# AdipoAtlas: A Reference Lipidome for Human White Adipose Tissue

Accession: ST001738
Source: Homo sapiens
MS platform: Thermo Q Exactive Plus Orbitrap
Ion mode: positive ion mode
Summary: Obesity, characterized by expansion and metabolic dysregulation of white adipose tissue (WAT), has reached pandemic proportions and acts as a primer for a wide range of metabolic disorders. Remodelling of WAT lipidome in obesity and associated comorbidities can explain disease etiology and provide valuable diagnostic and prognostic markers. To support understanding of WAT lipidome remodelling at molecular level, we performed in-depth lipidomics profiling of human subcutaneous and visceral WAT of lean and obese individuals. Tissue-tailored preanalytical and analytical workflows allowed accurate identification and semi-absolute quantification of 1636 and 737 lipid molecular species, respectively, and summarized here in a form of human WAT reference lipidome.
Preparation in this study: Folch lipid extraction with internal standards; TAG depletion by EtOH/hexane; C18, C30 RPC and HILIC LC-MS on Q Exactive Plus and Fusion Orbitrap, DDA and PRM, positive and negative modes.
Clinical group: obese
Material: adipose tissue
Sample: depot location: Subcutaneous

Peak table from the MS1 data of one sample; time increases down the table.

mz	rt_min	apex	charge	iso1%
410.267	8.23	7.0e5	1	24
498.364	8.23	5.5e5	2	54
100.076	8.24	5.5e6	-	-
452.322	8.25	8.0e5	2	52
496.421	8.25	5.3e5	1	26
531.369	8.26	7.2e5	2	44
476.351	8.26	6.6e5	2	57
349.211	8.27	9.0e5	1	23
214.084	8.28	1.0e6	-	-
509.356	8.29	6.1e5	-	-
141.000	8.30	3.5e6	-	-
214.085	8.30	9.5e5	-	-
452.394	8.33	6.9e5	1	27
583.415	8.33	6.0e5	1	53
454.337	8.34	7.6e5	2	50
103.956	8.36	1.4e6	-	-
214.095	8.37	9.0e5	-	-
105.954	8.37	6.8e5	-	-
487.343	8.37	6.2e5	2	57
100.076	8.42	5.7e6	-	-
288.922	8.42	1.4e6	-	-
395.277	8.42	1.4e6	1	21
164.921	8.42	7.3e5	-	-
355.284	8.42	5.8e5	1	24
408.368	8.43	9.8e5	1	28
226.951	8.44	1.7e6	-	-
215.089	8.49	1.0e6	-	-
159.011	8.50	9.1e5	-	-
214.084	8.51	1.2e6	-	-
149.023	8.54	1.4e6	-	-
223.096	8.55	5.9e5	-	-
758.562	8.55	5.6e5	1	38
146.980	8.56	4.6e6	-	-
546.353	8.56	3.0e6	-	-
364.342	8.56	1.6e6	1	22
393.199	8.57	1.3e6	1	22
387.182	8.57	9.5e5	1	20
100.076	8.58	5.5e6	-	-
347.315	8.58	6.9e5	-	-
547.356	8.59	8.4e5	1	19
325.211	8.60	1.4e6	1	21
214.085	8.60	1.1e6	-	-
353.266	8.61	4.9e6	1	19
121.966	8.61	7.9e5	-	-
461.186	8.61	5.0e5	1	23
114.092	8.62	1.3e6	-	-
714.536	8.63	6.1e5	1	35
214.085	8.67	9.0e5	-	-
303.289	8.68	1.8e6	1	21
320.316	8.68	1.4e6	1	20
177.055	8.68	1.2e6	-	-
214.095	8.68	9.0e5	1	11
103.956	8.68	1.4e6	-	-
670.510	8.69	5.9e5	-	-
506.457	8.70	3.1e6	1	37
282.279	8.70	1.4e6	1	19
758.483	8.70	1.0e6	1	49
308.295	8.70	6.6e5	1	20
223.096	8.73	7.0e5	-	-
363.253	8.74	5.8e5	-	-
104.107	8.74	2.6e6	1	7
214.085	8.74	8.8e5	-	-
386.326	8.78	2.4e6	1	25
214.084	8.78	1.0e6	-	-
105.954	8.78	6.7e5	-	-
626.484	8.80	6.6e5	1	35
146.980	8.85	4.7e6	-	-
223.096	8.85	5.6e5	-	-
357.300	8.86	1.8e6	1	27
159.011	8.86	9.2e5	-	-
395.256	8.87	1.8e6	1	23
374.326	8.87	1.4e6	-	-
310.310	8.87	6.2e5	1	23
582.458	8.88	7.8e5	1	35
223.096	8.88	5.9e5	-	-
214.084	8.92	1.1e6	-	-
214.095	8.93	9.8e5	-	-
214.085	8.93	9.6e5	-	-
223.096	8.93	6.0e5	-	-
214.084	8.96	1.1e6	-	-
283.263	8.96	5.0e5	1	18
538.431	9.00	1.1e6	1	32
177.055	9.01	1.2e6	-	-
159.011	9.01	9.7e5	-	-
220.935	9.02	1.0e6	-	-
216.923	9.02	6.0e5	-	-
226.951	9.03	1.7e6	-	-
540.426	9.04	6.5e5	1	35
118.065	9.10	2.2e6	-	-
214.085	9.10	1.1e6	-	-
380.295	9.11	1.4e6	-	-
540.439	9.11	8.0e5	1	34
494.405	9.12	1.7e6	1	25
219.174	9.13	1.2e6	1	17
103.956	9.14	1.5e6	-	-
146.980	9.15	4.7e6	-	-
223.096	9.15	6.5e5	-	-
229.143	9.16	9.9e5	-	-
121.966	9.16	7.2e5	-	-
341.269	9.17	3.9e6	-	-
363.250	9.17	2.8e6	1	20
117.019	9.17	1.2e6	-	-
214.084	9.19	1.0e6	-	-
214.095	9.19	9.0e5	-	-
386.326	9.19	6.8e5	1	28
379.224	9.19	6.7e5	-	-
342.272	9.20	8.4e5	-	-
159.011	9.21	9.2e5	-	-
450.379	9.22	1.8e6	1	31
118.065	9.24	2.2e6	-	-
103.956	9.26	1.3e6	-	-
468.441	9.26	7.8e5	-	-
223.096	9.28	7.0e5	-	-
520.421	9.28	5.6e5	1	30
406.352	9.31	1.6e6	-	-
334.310	9.32	1.5e6	1	28
420.324	9.32	4.1e6	1	26
213.185	9.32	8.2e5	1	19
374.326	9.32	8.1e5	1	25
215.096	9.32	5.1e5	-	-
165.091	9.33	2.1e6	-	-
214.084	9.33	1.3e6	-	-
364.357	9.33	1.0e6	1	28
785.710	9.34	2.8e6	1	55
266.284	9.35	1.5e6	1	19
214.085	9.35	7.8e5	-	-
116.107	9.36	5.8e5	-	-
228.196	9.38	1.1e6	1	17
476.395	9.38	5.7e5	1	43
428.337	9.38	5.2e5	1	30
406.357	9.38	5.2e5	-	-
382.381	9.38	9.3e5	-	-
146.980	9.39	4.4e6	-	-
159.011	9.39	9.7e5	-	-
223.096	9.39	7.2e5	-	-
664.115	9.40	7.8e5	-	-
468.357	9.42	2.1e6	-	-
446.376	9.42	8.3e5	1	41
508.376	9.42	7.2e5	-	-
103.956	9.44	1.5e6	-	-
283.263	9.44	8.5e5	-	-
141.000	9.44	3.8e6	-	-
492.441	9.44	1.1e6	1	38
214.095	9.44	1.0e6	-	-
663.781	9.45	7.0e5	1	40
469.366	9.46	2.2e6	1	32
214.084	9.46	1.1e6	-	-
362.326	9.47	2.0e6	1	22
485.339	9.47	1.4e6	1	35
146.980	9.48	4.5e6	-	-
367.282	9.48	3.1e6	1	21
345.300	9.48	2.7e6	1	24
459.344	9.48	7.3e5	-	-
223.096	9.48	6.5e5	-	-
121.966	9.49	7.2e5	-	-
432.368	9.50	5.0e5	1	33
356.909	9.51	5.5e5	-	-
159.011	9.52	9.6e5	-	-
649.105	9.53	8.4e5	3	95
480.426	9.54	5.1e5	1	30
226.951	9.56	2.0e6	-	-
223.133	9.56	1.9e6	1	14
634.764	9.57	1.2e6	-	-
220.935	9.57	1.0e6	1	6
270.279	9.58	1.2e6	1	20
177.055	9.60	1.3e6	-	-
635.099	9.60	8.1e5	-	-
435.347	9.60	5.3e5	-	-
634.430	9.61	1.2e6	-	-
388.342	9.62	1.3e6	1	22
223.096	9.63	7.0e5	-	-
146.980	9.64	4.9e6	-	-
393.297	9.64	1.6e6	1	23
371.316	9.64	9.4e5	1	27
379.318	9.64	7.0e5	1	27
285.298	9.65	1.8e6	-	-
216.923	9.65	7.0e5	-	-
214.084	9.67	1.2e6	-	-
146.980	9.68	4.6e6	-	-
619.755	9.68	1.8e6	3	86
288.922	9.68	1.5e6	-	-
214.095	9.69	8.8e5	-	-
605.748	9.70	1.0e6	-	-
105.954	9.70	6.9e5	-	-
605.079	9.71	2.1e6	-	-
103.956	9.73	1.4e6	-	-
605.414	9.75	1.9e6	-	-
118.065	9.77	2.0e6	-	-
214.084	9.77	1.1e6	-	-
590.738	9.78	1.7e6	3	55
876.589	9.79	7.0e5	2	97
350.303	9.80	5.7e5	1	23
146.980	9.81	4.2e6	-	-
214.095	9.81	1.0e6	-	-
159.011	9.81	1.0e6	-	-
328.321	9.82	1.7e6	1	23
590.404	9.83	1.7e6	1	23
431.313	9.83	1.4e6	1	27
854.575	9.83	1.1e6	-	-
503.371	9.83	5.7e5	1	36
453.295	9.84	5.7e5	-	-
310.310	9.86	3.7e6	1	19
855.077	9.87	9.7e5	-	-
423.323	9.87	7.1e5	1	27
100.076	9.88	5.6e6	-	-
436.400	9.88	6.8e5	-	-
575.729	9.89	1.5e6	3	99
561.053	9.89	9.9e5	3	93
223.133	9.89	5.8e5	-	-
832.562	9.91	1.4e6	-	-
146.980	9.94	4.8e6	-	-
833.566	9.94	7.5e5	1	12
118.065	9.95	2.2e6	-	-
141.000	9.96	3.7e6	-	-
339.287	9.97	1.1e6	1	21
214.084	9.98	1.2e6	-	-
833.064	9.98	1.2e6	-	-
164.921	10.01	8.4e5	-	-
160.023	10.01	5.5e5	-	-
431.169	10.02	7.1e5	1	19
388.342	10.03	6.2e5	1	22
546.378	10.03	5.1e5	-	-
146.980	10.04	4.5e6	-	-
810.549	10.04	1.9e6	2	88
177.055	10.04	1.4e6	-	-
365.303	10.04	7.8e5	-	-
214.084	10.09	1.2e6	-	-
788.536	10.10	2.1e6	1	44
159.011	10.11	1.1e6	-	-
141.000	10.14	4.3e6	-	-
215.089	10.14	1.2e6	-	-
482.361	10.15	5.7e6	-	-
909.784	10.15	3.0e6	1	58
766.523	10.15	2.3e6	2	88
534.374	10.16	3.6e6	1	27
789.038	10.16	1.8e6	1	19
492.383	10.16	1.4e6	1	37
426.394	10.16	7.8e5	1	27
524.345	10.17	6.6e5	1	36
193.086	10.18	1.8e6	1	14
125.986	10.18	1.6e6	-	-
483.364	10.18	1.5e6	-	-
177.055	10.20	1.4e6	-	-
214.084	10.20	1.2e6	-	-
433.331	10.21	5.7e6	1	30
389.197	10.21	1.3e6	-	-
362.236	10.21	5.2e5	-	-
186.044	10.21	8.5e5	-	-
501.355	10.22	1.2e6	-	-
450.358	10.22	8.5e5	1	31
457.185	10.22	6.0e5	-	-
151.075	10.22	5.5e5	-	-
745.012	10.23	1.7e6	2	46
193.086	10.24	1.8e6	-	-
332.294	10.24	5.9e5	-	-
146.980	10.25	4.5e6	-	-
395.214	10.25	1.7e6	1	25
400.378	10.25	1.4e6	1	30
383.315	10.25	6.5e5	-	-
744.510	10.26	2.0e6	1	39
392.373	10.26	7.4e5	1	25
422.360	10.26	6.7e5	-	-
423.308	10.26	5.8e5	1	25
214.084	10.27	1.1e6	-	-
159.011	10.27	1.1e6	-	-
177.055	10.28	1.4e6	-	-
551.425	10.28	8.8e5	1	39
146.980	10.29	4.9e6	-	-
217.089	10.29	9.3e5	-	-
393.291	10.30	1.0e6	-	-
396.384	10.32	9.6e5	1	27
150.027	10.32	8.6e5	1	9
146.980	10.33	4.7e6	-	-
279.159	10.33	2.1e6	1	19
722.497	10.33	1.8e6	2	66
167.034	10.33	6.3e5	-	-
436.342	10.34	4.5e6	1	32
145.986	10.35	5.7e5	-	-
141.000	10.36	4.1e6	-	-
214.095	10.36	1.1e6	-	-
429.240	10.37	2.1e6	1	27
214.084	10.37	9.9e5	-	-
549.409	10.40	3.1e6	1	44
567.420	10.40	2.2e6	1	40
146.980	10.40	4.5e6	-	-
164.013	10.40	8.0e5	-	-
700.484	10.44	1.4e6	2	74
565.404	10.44	8.9e5	1	46
141.000	10.46	3.5e6	-	-
118.065	10.46	2.2e6	-	-
678.471	10.50	9.7e5	-	-
214.084	10.53	9.4e5	-	-
146.980	10.54	4.8e6	-	-
416.373	10.54	9.6e5	-	-
678.972	10.54	7.6e5	2	43
393.297	10.57	2.4e6	1	23
388.342	10.57	1.2e6	1	22
656.458	10.57	7.4e5	2	67
409.271	10.57	6.1e5	1	22
401.341	10.58	1.3e6	-	-
214.084	10.60	1.2e6	-	-
105.954	10.60	6.8e5	-	-
141.000	10.61	3.9e6	-	-
215.089	10.61	1.1e6	-	-
121.966	10.61	8.0e5	-	-
456.368	10.66	7.5e5	-	-
319.299	10.66	6.0e5	-	-
374.282	10.67	1.0e6	-	-
358.308	10.68	2.6e6	1	24
214.095	10.68	1.1e6	-	-
223.096	10.68	7.5e5	-	-
381.384	10.68	7.4e5	1	26
146.980	10.69	4.9e6	-	-
403.357	10.70	7.4e5	1	31
634.445	10.70	5.8e5	1	25
159.011	10.72	1.1e6	-	-
214.085	10.77	9.3e5	-	-
325.310	10.80	1.2e6	1	29
342.337	10.80	1.2e6	1	24
214.084	10.81	1.2e6	-	-
625.439	10.81	5.0e5	-	-
177.055	10.82	1.5e6	-	-
397.271	10.82	6.0e5	1	26
673.459	10.82	5.2e5	-	-
223.096	10.84	7.5e5	-	-
423.347	10.85	1.0e6	1	30
159.011	10.85	1.0e6	-	-
593.442	10.85	5.0e5	2	89
348.347	10.86	1.0e6	-	-
659.118	10.89	5.9e5	-	-
331.321	10.89	5.7e5	1	23
673.125	10.89	5.4e5	-	-
118.065	10.91	2.1e6	-	-
658.784	10.91	7.3e5	-	-
214.084	10.92	1.1e6	-	-
216.923	10.92	7.7e5	-	-
571.429	10.92	7.1e5	2	53
603.426	10.93	6.0e5	2	68
141.000	10.94	3.8e6	-	-
121.966	10.94	7.9e5	-	-
658.449	10.94	6.2e5	1	37
223.096	10.96	7.7e5	-	-
338.342	10.98	4.0e6	1	25
644.108	10.98	9.4e5	3	60
549.417	10.98	6.4e5	2	64
643.774	11.03	8.6e5	-	-
581.413	11.04	8.3e5	2	60
629.767	11.04	7.7e5	-	-
220.935	11.05	1.2e6	-	-
100.076	11.06	5.5e6	-	-
152.947	11.06	4.9e5	-	-
629.433	11.07	1.2e6	-	-
527.403	11.08	6.0e5	2	65
614.757	11.10	1.5e6	-	-
629.098	11.10	1.2e6	-	-
177.055	11.12	1.4e6	-	-
164.013	11.12	8.6e5	-	-
121.966	11.13	7.7e5	-	-
614.423	11.14	1.2e6	-	-
615.092	11.14	8.6e5	-	-
223.096	11.15	7.0e5	-	-
103.956	11.16	1.7e6	-	-
214.085	11.16	1.5e6	-	-
159.011	11.16	1.2e6	-	-
214.095	11.16	1.2e6	-	-
542.432	11.17	9.7e5	1	33
559.400	11.17	9.3e5	2	75
505.390	11.17	6.2e5	2	61
600.082	11.17	1.2e6	-	-
177.055	11.20	1.5e6	-	-
364.357	11.21	2.0e6	1	24
463.378	11.21	1.7e6	1	31
599.748	11.21	1.4e6	-	-
600.416	11.22	7.8e5	-	-
214.084	11.23	1.1e6	-	-
312.326	11.23	7.5e5	-	-
585.072	11.24	1.3e6	-	-
585.741	11.24	6.9e5	-	-
868.591	11.24	6.3e5	1	47
483.376	11.24	6.2e5	2	53
476.329	11.24	5.0e5	-	-
100.076	11.26	5.8e6	-	-
324.326	11.29	8.4e5	1	23
223.096	11.30	7.6e5	-	-
585.407	11.30	1.2e6	-	-
869.093	11.31	6.7e5	1	25
537.387	11.32	9.6e5	2	59
570.397	11.32	7.8e5	3	100
461.363	11.34	5.3e5	2	51
141.000	11.36	4.2e6	-	-
160.023	11.36	5.5e5	-	-
847.080	11.37	8.2e5	2	59
539.403	11.37	5.3e5	2	65
433.331	11.39	5.7e5	1	28
846.578	11.40	9.8e5	-	-
223.096	11.40	7.2e5	-	-
825.067	11.44	1.1e6	2	61
216.923	11.44	7.3e5	-	-
368.425	11.45	1.0e6	1	30
214.085	11.46	1.0e6	-	-
